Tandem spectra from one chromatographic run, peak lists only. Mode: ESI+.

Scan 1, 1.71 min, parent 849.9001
150.8167=44 193.0477=47 319.9272=38 348.9752=30 410.0107=40 451.9630=43 494.6826=46 536.8658=38 575.9360=59 583.9926=39 645.9606=46 658.0295=47 675.9567=37 695.9770=52 808.0027=100 808.9951=30 810.0107=46 835.5559=32

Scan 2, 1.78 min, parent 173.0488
120.9361=15 138.9518=100 151.1321=21 156.9638=45

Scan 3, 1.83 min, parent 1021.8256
136.9720=42 334.0663=57 349.0981=29 435.0068=27 528.4973=43 532.3519=35 565.9548=28 585.7545=26 744.7706=28 787.6918=23 812.8570=29 892.0577=22 929.5280=33 942.8881=31 943.7621=37 943.9823=100 944.9968=44 1006.0237=21

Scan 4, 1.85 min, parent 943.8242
217.0647=100 373.8402=49 480.9908=71 483.7488=60 489.9404=62 575.8170=53 705.4125=11 772.5836=44 789.8271=56 834.9410=56 902.0001=64

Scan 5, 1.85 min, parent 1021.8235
101.0042=21 102.9940=27 314.7584=14 349.1762=19 390.8331=27 591.8295=17 660.7538=13 666.8298=18 694.4453=23 750.7897=15 758.3339=19 810.6458=15 836.9089=14 889.9608=13 929.7406=17 943.6094=15 943.9749=100 945.0357=29

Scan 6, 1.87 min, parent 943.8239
387.9819=75 409.8739=100 454.7854=30 459.2100=55 478.9502=55 576.7007=55 605.7818=61 618.9556=29 620.3774=29 624.8915=9 627.1920=46 651.8264=68 668.6502=59 691.7260=21 774.1111=89 800.8613=79 902.0059=73 921.1434=30

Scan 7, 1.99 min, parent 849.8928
178.9982=31 365.3887=35 451.9763=20 483.0229=3 484.7477=17 515.8417=25 541.8212=17 551.1866=21 596.8079=20 600.9574=28 623.8477=18 633.8590=25 638.4620=8 689.7755=24 696.0043=15 807.9996=100 808.9973=26

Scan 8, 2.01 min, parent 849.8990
166.0275=59 228.9669=31 251.1405=45 297.9497=37 308.0371=52 385.2315=48 430.9698=37 462.0126=28 472.7861=30 523.9600=38 536.7469=41 574.0282=40 612.7188=60 695.7526=39 716.0085=57 808.0001=100 808.9963=48 809.0440=30

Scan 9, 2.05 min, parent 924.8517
167.9375=3 247.9319=3 250.9093=3 320.9263=2 321.9299=4 339.9369=2 453.9467=5 454.9303=3 545.9496=3 563.9625=3 565.9569=2 566.9458=2 566.9803=3 677.9802=8 789.9863=10 790.9942=5 922.0092=100 923.0102=38

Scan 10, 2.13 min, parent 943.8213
153.0814=11 158.9577=50 167.0318=70 227.0618=83 237.7375=11 312.9151=72 346.9010=83 384.9115=100 441.2897=96 451.4692=93 529.8626=54 545.9619=63 550.6547=63 554.8611=26 658.0005=39 752.6573=54 900.1260=57 941.8087=91

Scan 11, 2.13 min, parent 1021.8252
175.0346=41 427.2762=15 461.8161=20 478.1414=23 639.8463=42 772.0431=17 793.6421=51 833.6091=26 840.0916=27 866.6011=17 909.6987=18 920.1248=25 922.0516=19 943.9340=35 943.9904=100 944.0759=33 944.9931=35 946.0026=23

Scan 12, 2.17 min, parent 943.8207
178.9240=82 271.0953=43 374.9542=67 423.8772=90 525.7847=100 530.3672=37 559.0605=63 602.3841=25 657.9655=51 658.6650=69 678.9894=59 690.7234=63 726.8181=67 752.9529=71 773.1115=67 836.9977=53 850.6816=51 921.3456=29

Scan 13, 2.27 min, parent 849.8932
358.2917=30 358.9474=34 370.9880=30 391.7833=32 391.9330=38 391.9960=19 461.0004=28 463.9707=25 521.7678=25 543.9508=19 563.9703=25 655.9835=20 698.3867=25 701.0822=25 712.5530=15 795.4442=26 808.0047=100 809.0015=16

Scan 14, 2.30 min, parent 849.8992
162.9599=24 260.9554=14 440.8725=18 452.9470=27 464.9571=15 479.8278=3 505.7589=23 583.9710=9 610.8398=15 614.8058=18 632.7539=10 675.9544=23 696.0010=15 808.0029=100 808.1687=7 808.9836=20 835.7608=3

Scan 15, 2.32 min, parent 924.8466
247.9308=2 288.0005=2 342.9285=2 377.8852=2 453.9414=5 545.9615=3 565.9639=7 657.9708=3 675.9614=2 677.9752=11 678.9679=2 687.7459=2 769.9843=2 789.9888=14 790.9941=5 921.8885=2 922.0075=100 923.0164=32

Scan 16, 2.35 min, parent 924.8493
250.9133=3 319.9338=2 433.9366=4 452.9514=2 453.9446=2 545.9529=3 565.9623=5 566.9468=2 677.9757=11 678.9784=2 789.9915=12 790.9924=3 791.0463=3 922.0096=100 923.0138=25

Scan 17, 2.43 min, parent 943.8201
227.7854=70 308.8346=49 361.8564=66 369.8655=74 385.1971=70 395.4868=92 446.6578=51 489.5235=94 498.4852=66 508.0034=100 575.9047=53 632.7436=57 646.8890=64 801.1230=66 858.6818=81 862.1319=75 902.0057=53 903.0192=58

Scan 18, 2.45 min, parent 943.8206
235.9966=11 331.2036=11 395.4869=92 434.9254=100 476.8201=79 480.7917=51 503.0100=83 549.7499=32 585.9733=92 639.9127=40 657.9301=30 677.9893=81 702.7534=30 721.0033=79 851.4426=83 914.7131=49

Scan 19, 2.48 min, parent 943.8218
341.8640=81 406.0728=88 451.4954=100 464.9743=81 480.7917=79 481.4291=40 498.9832=76 499.8371=64 577.7835=64 631.9382=86 638.7303=74 679.6954=74 682.9213=88 731.3755=62 842.8237=71 902.0332=62 903.0317=50 904.0127=48

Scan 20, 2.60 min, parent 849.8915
133.9844=39 248.9133=27 267.0087=24 314.1916=28 318.8298=35 319.9323=35 402.8071=24 411.9291=27 458.7942=29 543.9894=23 563.9713=33 607.8779=46 618.3346=29 675.9601=26 708.2728=35 775.0394=29 808.0038=100 809.0013=25

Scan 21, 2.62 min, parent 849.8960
129.8586=23 284.0359=30 297.9404=29 442.0019=26 524.9599=20 542.7687=33 563.7912=15 592.6459=23 628.0974=20 675.9766=23 693.9765=17 695.0097=21 706.7325=17 740.5004=24 807.9980=100 809.0108=27 812.2652=6 823.6317=10

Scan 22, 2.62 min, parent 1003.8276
181.0898=40 288.3183=5 358.2016=47 537.5559=40 632.2290=27 776.7526=23 836.6133=20 905.7976=21 906.0432=32 943.9999=41 945.0176=100 947.0220=17 970.7789=37

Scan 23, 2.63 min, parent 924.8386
238.9503=2 261.9639=3 321.9296=3 453.9453=3 545.9513=2 565.9611=5 675.9695=3 676.0051=2 677.9742=11 678.9684=4 789.9961=9 791.0067=3 922.0103=100 923.0098=29

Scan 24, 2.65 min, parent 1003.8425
243.9369=40 471.7674=32 499.1397=25 506.8704=42 574.9943=43 639.6976=41 697.6624=28 740.7177=26 745.8397=29 753.9600=26 772.6321=29 777.0584=27 787.9756=27 829.0616=36 891.3139=33 922.0126=23 944.0021=100 944.9865=31

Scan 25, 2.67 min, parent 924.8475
247.9268=2 321.9248=3 453.9531=3 565.9661=3 657.9663=3 675.9893=2 677.9786=6 678.9647=3 789.9888=18 808.0089=4 922.0080=100 922.1301=2 923.0091=26

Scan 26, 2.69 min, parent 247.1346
115.0550=34 122.0981=23 131.0841=36 148.0274=35 148.0710=36 148.1100=100 157.0272=22 174.9958=27 176.1145=37 177.8985=18 178.9885=14 183.8537=38 208.9423=33 230.1531=20

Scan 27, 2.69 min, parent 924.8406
321.9324=3 453.9562=3 565.9647=6 677.9738=8 678.9620=4 789.9909=11 790.9914=3 922.0094=100 923.0128=31

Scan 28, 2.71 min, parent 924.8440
321.9287=5 453.9468=3 545.9576=3 565.9633=4 677.9742=11 789.9886=11 922.0098=100 922.1295=2 922.9289=3 923.0136=28

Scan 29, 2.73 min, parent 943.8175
157.9014=100 345.0443=42 377.9792=83 391.4261=87 395.9800=78 424.4608=78 442.4799=58 480.4704=45 546.2203=48 584.9014=47 607.7812=53 632.7409=60 633.8177=78 695.7407=52 724.8799=68 827.2757=57 881.9461=70 939.9879=73

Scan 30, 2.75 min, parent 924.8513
247.9321=2 321.9299=3 341.9366=2 411.9433=2 433.9391=3 453.9470=2 565.9644=4 566.9753=2 657.9694=2 677.9770=10 789.9818=9 790.9902=5 922.0104=100 923.0116=31

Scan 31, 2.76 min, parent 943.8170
287.3348=12 321.9654=45 406.2224=12 480.4792=74 572.8376=12 635.0509=12 658.9690=62 659.4953=93 735.6468=76 758.0541=100 758.7611=76 785.8440=76 872.0360=12 885.9697=45 909.9373=50

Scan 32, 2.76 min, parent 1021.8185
100.9949=32 238.9954=33 252.2881=22 259.0761=43 266.9053=5 432.4940=5 547.8123=41 586.8138=12 639.0140=34 701.7327=38 772.0469=5 943.1849=5 943.9928=100 944.9613=27

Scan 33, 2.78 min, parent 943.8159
107.9674=100 438.9288=84 456.8791=59 499.9944=57 507.4762=94 733.6294=61 738.0184=57 752.6992=61 764.6932=61 767.3372=37 770.1513=20 770.8860=29 807.6792=65 829.9970=57 831.3794=10 856.7441=63 922.0017=63

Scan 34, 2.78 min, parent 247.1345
98.9869=18 106.0630=19 110.0890=23 122.0973=26 141.9980=17 146.0582=22 147.0991=29 148.1134=100 149.1103=36 167.0841=19 176.1051=40 176.1404=18 177.1085=17 188.1394=28 189.1152=22 201.1373=22 204.0778=23 230.1653=25

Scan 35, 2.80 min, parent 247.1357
108.0832=16 120.0959=21 122.0602=15 123.1003=17 134.0959=16 136.0661=16 141.0771=15 148.1118=100 149.1135=18 149.1386=15 150.1273=33 158.9234=14 176.1046=55 176.1418=16 192.1351=15 219.1914=14 230.9239=14 245.1635=16

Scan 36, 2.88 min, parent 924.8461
212.9080=2 247.9332=2 321.9357=4 433.9372=3 453.9424=5 565.9592=3 566.9532=2 677.9827=10 678.9777=3 789.9908=13 790.9899=3 922.0103=100 923.0163=31

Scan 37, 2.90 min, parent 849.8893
155.9965=37 294.8614=26 307.9724=32 324.9469=27 342.3841=27 382.8623=34 495.9530=42 526.8140=35 541.3243=35 543.9482=27 563.9484=53 598.7626=27 675.9884=41 706.8505=42 738.0508=55 807.9909=100 808.0508=35 809.0258=44

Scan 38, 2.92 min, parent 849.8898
371.9213=50 420.9502=35 471.9582=37 498.7669=42 500.9962=32 543.9622=39 560.2727=41 560.7769=36 561.2812=28 563.9767=34 579.7819=50 616.4818=52 631.0250=60 805.2997=30 807.9979=100 808.0581=29 808.9948=48 813.1861=31

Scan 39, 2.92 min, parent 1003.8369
353.2514=5 468.3808=16 512.1540=31 519.4944=44 526.8917=17 535.9341=34 553.1961=13 589.9371=11 672.7007=37 762.7682=38 769.7758=26 790.0010=36 815.7419=29 854.6715=29 943.9955=100 944.9772=45 945.9954=27

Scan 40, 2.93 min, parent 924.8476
321.9254=2 341.9335=2 453.9519=4 454.9385=2 543.9625=3 565.9601=6 677.9743=10 678.9790=3 693.9780=2 789.9872=16 790.9922=3 791.9891=4 922.0086=100 922.1957=2 923.0106=30

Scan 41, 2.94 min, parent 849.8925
124.9842=22 182.2329=30 255.1188=35 256.8957=22 264.8706=24 283.9326=32 319.9154=18 402.9120=21 468.8849=22 507.6152=28 563.9437=29 624.8113=26 660.0832=24 676.0056=23 676.0278=30 782.7563=20 808.0023=100 808.9991=21

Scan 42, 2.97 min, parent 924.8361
321.9275=2 453.9590=2 565.9692=5 677.9724=4 678.9689=2 789.9905=11 790.9921=2 922.0089=100 923.0113=26

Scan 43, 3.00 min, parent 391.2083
136.9288=28 149.0251=100 165.0351=36 166.0696=37 243.2044=33 389.2404=31

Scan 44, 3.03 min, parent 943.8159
135.0005=98 247.0558=53 322.3911=95 443.3896=93 475.8886=95 498.5012=81 525.6188=81 538.6660=60 545.9329=65 599.2703=100 600.9669=84 624.7973=51 650.9736=65 754.5744=77 823.5892=56 901.9957=79 922.0214=65 942.0652=81

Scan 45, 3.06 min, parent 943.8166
134.9958=66 279.9362=86 364.9349=100 367.8377=96 459.6914=88 509.6084=86 542.8586=56 648.8422=68 653.9877=68 666.7579=54 701.7070=84 728.7007=68 732.1592=58 774.9756=90 794.7572=76 826.9618=74 860.9044=60 901.9891=78

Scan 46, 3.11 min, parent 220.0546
114.9634=12 118.0632=17 119.0718=10 120.0833=12 125.0488=10 129.0348=11 147.0413=15 147.0651=19 148.0769=32 149.0765=12 175.0303=9 175.0593=12 176.0461=10 177.0508=33 177.0715=9 202.7750=12 205.0725=100 218.0879=10

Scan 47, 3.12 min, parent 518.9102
121.0619=61 150.9622=52 153.1844=9 188.9567=76 240.9440=63 340.2005=87 368.9492=57 395.4846=100 433.7700=33 442.4803=100 454.9332=78 491.8181=19 495.0187=69 504.1688=44 507.9205=46

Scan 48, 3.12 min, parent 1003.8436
500.8229=45 600.8199=57 624.8365=57 649.7853=47 699.8524=41 734.9242=59 756.7511=50 784.7125=40 853.2241=38 864.8551=50 865.8269=67 924.6995=62 943.9866=100 944.0338=79 944.1607=48 944.9586=72 945.7208=31 946.0206=53

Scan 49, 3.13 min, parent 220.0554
95.9476=12 104.0620=12 118.0646=17 119.0492=17 119.0702=12 120.0794=12 121.0887=24 147.0680=20 148.0750=18 160.0527=19 160.8713=11 176.0683=17 177.0547=21 188.0498=20 188.0708=14 204.0643=19 205.0726=100 206.0743=17

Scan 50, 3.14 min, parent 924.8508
166.0243=2 185.9477=2 247.9279=3 321.9254=2 453.9499=4 545.9521=2 546.9595=2 563.9673=2 565.9632=5 566.9535=2 657.9635=3 677.9794=10 678.9658=2 789.9918=10 922.0087=100 923.0105=32

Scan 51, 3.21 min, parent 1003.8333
346.1161=5 413.8560=27 456.3697=32 492.9272=30 512.7587=23 519.0239=32 629.9669=44 696.7557=14 785.9014=28 798.2573=38 825.1037=32 879.5323=27 903.0483=35 922.0519=27 943.9863=100 944.0671=28 944.9694=50 945.0130=35

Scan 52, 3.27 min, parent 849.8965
123.9431=28 135.0029=27 236.0360=31 279.0847=32 337.9434=28 431.9486=25 465.9556=29 475.1293=40 514.1476=26 544.9570=27 558.3347=26 622.8589=30 675.9832=32 675.9924=27 678.0032=37 694.1418=32 807.6071=26 808.0054=100

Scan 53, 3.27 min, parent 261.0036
114.0380=100 114.0563=24 116.0330=20 126.0346=34 147.0777=45 154.0269=25 169.0374=54 171.0591=56 174.0393=47 180.9620=48 191.0747=42 205.9389=5 215.0510=46 234.9518=53

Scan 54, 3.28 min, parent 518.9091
150.8156=69 152.0254=85 184.9054=71 186.0302=67 216.0474=73 222.9170=75 228.9777=73 257.9403=67 274.8387=87 277.9223=65 279.1280=79 323.2278=62 328.1194=60 352.9866=71 375.9513=63 395.3346=100 420.8897=67 442.4766=85

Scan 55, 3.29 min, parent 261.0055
95.0588=26 100.0199=25 101.0531=22 101.9493=29 110.0788=26 113.0328=32 114.0377=100 115.0191=25 116.0544=26 128.0490=25 130.0498=29 137.0687=32 139.0869=27 155.0859=27 165.9877=23 169.0400=23 169.0581=26 215.0452=43

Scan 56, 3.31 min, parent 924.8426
236.9554=2 250.9123=2 319.9283=3 339.9372=3 545.9590=2 565.9605=4 566.9745=2 675.9882=2 677.9738=11 678.9779=3 789.9854=12 790.9900=5 922.0073=100 923.0085=28

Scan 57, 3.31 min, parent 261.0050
99.0248=10 100.0232=18 103.0394=11 104.8696=11 109.0765=20 111.0905=13 113.0321=15 113.9947=9 114.0358=100 115.0364=9 126.0399=16 127.0533=10 128.0509=11 129.0319=10 160.0446=10 171.0930=10 172.0403=10 215.0485=24

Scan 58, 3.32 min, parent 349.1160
111.0142=100 112.9877=89 116.9997=80 155.9795=80 170.0170=65 182.0721=76 207.0085=91 214.0105=72 230.2595=80 250.2659=67 264.9748=87 282.0885=72 303.0233=59

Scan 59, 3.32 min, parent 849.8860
183.0428=49 245.9405=38 249.9014=33 257.0621=39 326.9994=33 352.9792=37 360.8523=45 393.3943=39 396.9668=43 460.9516=33 543.9820=45 617.0071=56 625.9922=38 674.9650=37 807.9947=100 808.2919=34 808.9719=58 809.0251=36

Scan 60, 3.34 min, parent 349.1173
118.0072=100 181.9567=60 182.9298=93 189.9760=71 235.0130=78 248.0048=53 271.2051=11 298.0763=73 303.7374=73 305.1507=76 324.2342=82

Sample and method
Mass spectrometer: maXis
Extract: methanol
Method: Bruker maXis qTOF, C18, positive ESI, data-dependent MS/MS
Material: 5-(3-Furan-2-yl-acryloyl)-2,2-dimethyl-4,6-dioxo-cyclohexanecarboxylic acid methyl ester
Run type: standard
Data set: Pretwick Phytochemical Library (NIH)
Repository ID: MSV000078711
